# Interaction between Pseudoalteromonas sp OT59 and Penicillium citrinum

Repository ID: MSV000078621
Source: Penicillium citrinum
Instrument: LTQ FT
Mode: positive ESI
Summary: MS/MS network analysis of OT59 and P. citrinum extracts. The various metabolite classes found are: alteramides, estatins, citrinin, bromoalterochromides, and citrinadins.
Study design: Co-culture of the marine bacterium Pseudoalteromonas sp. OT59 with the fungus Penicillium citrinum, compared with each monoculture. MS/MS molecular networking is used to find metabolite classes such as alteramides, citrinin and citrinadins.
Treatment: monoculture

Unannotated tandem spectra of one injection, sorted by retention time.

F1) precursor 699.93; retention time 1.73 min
681.4456 [100] 537.4381 [100] 581.0306 [81] 663.2756 [71] 641.3331 [69] 582.9868 [56]
619.5421 [45] 680.5192 [43] 655.5182 [36] 545.3971 [34] 582.0797 [32] 618.5585 [29]
511.4477 [26] 642.3007 [25]

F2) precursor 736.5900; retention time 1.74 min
615.5597 [100] 616.6413 [35] 677.2711 [22] 678.2365 [19] 591.4113 [10] 507.4753 [9]
717.4254 [9] 676.3174 [7] 699.3355 [7] 655.4929 [5] 675.5785 [5] 619.4403 [5]
718.4968 [5] 707.4131 [5]

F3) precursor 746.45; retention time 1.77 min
547.4432 [100] 709.2109 [50] 629.2638 [45] 628.2076 [41] 630.2712 [39] 727.7053 [38]
687.4189 [37] 627.2299 [32] 710.1486 [25] 678.3365 [23] 677.4884 [22] 688.2733 [18]
665.2567 [17] 728.5553 [16]

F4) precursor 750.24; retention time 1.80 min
731.4415 [100] 549.4319 [98] 548.5542 [95] 713.3170 [83] 705.3633 [62] 691.5358 [59]
732.5416 [57] 630.9900 [57] 633.0850 [55] 692.5031 [49] 547.3952 [48] 748.5430 [45]
714.2593 [40] 562.4050 [34]

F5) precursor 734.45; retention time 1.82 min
706.3929 [100] 676.2692 [71] 715.4235 [65] 716.4683 [45] 697.4805 [43] 724.1992 [28]
689.3445 [27] 617.6144 [27] 659.2858 [27] 615.3025 [20] 674.4087 [19] 690.5455 [19]
675.3408 [18] 618.4763 [18]

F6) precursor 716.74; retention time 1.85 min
697.4109 [100] 658.3571 [88] 698.4634 [82] 599.7849 [72] 657.4664 [71] 679.3735 [64]
612.4066 [64] 680.2496 [58] 598.3550 [44] 635.5075 [40] 671.5392 [38] 562.4533 [33]
600.5899 [29] 706.6517 [29]

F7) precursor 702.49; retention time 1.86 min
586.1568 [100] 665.3167 [99] 503.4349 [87] 583.6862 [77] 643.4726 [73] 683.5517 [71]
684.4809 [66] 585.0353 [57] 663.3193 [55] 621.4102 [52] 666.2496 [50] 644.4447 [46]
539.4064 [43] 642.4141 [42]

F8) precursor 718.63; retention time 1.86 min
699.3997 [100] 660.4452 [96] 602.0986 [71] 700.4633 [56] 600.8580 [48] 687.4382 [47]
549.3094 [44] 681.3702 [41] 674.2759 [41] 436.3235 [39] 673.3717 [38] 659.5449 [38]
682.2230 [38] 599.6624 [37]

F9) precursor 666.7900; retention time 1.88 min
545.5500 [100] 543.4918 [72] 550.3525 [27] 544.5259 [17] 608.5032 [16] 648.5199 [15]
548.7672 [12] 647.6316 [12] 630.2288 [11] 546.7166 [10] 606.5455 [8] 607.4432 [7]
548.1541 [6] 527.5917 [5]

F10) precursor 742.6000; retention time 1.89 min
723.3251 [100] 724.3751 [90] 683.5430 [65] 705.4464 [57] 697.5082 [52] 625.3957 [50]
626.2532 [47] 560.4968 [43] 623.0475 [38] 681.2208 [34] 703.2688 [31] 576.2758 [31]
461.4359 [27] 684.6145 [26]

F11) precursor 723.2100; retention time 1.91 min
587.5680 [100] 686.2104 [42] 603.7281 [39] 664.4900 [35] 606.2083 [34] 704.3685 [23]
604.6246 [16] 606.9894 [14] 705.3951 [14] 678.4408 [13] 684.1295 [13] 721.7001 [12]
662.2062 [11] 676.2350 [11]

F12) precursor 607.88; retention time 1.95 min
571.4587 [100] 589.3901 [72] 549.3181 [53] 547.3405 [50] 463.4250 [40] 491.1721 [35]
590.3775 [33] 550.3043 [31] 569.2867 [30] 586.8977 [29] 563.5012 [25] 462.4892 [24]
548.6073 [22] 489.9785 [21]
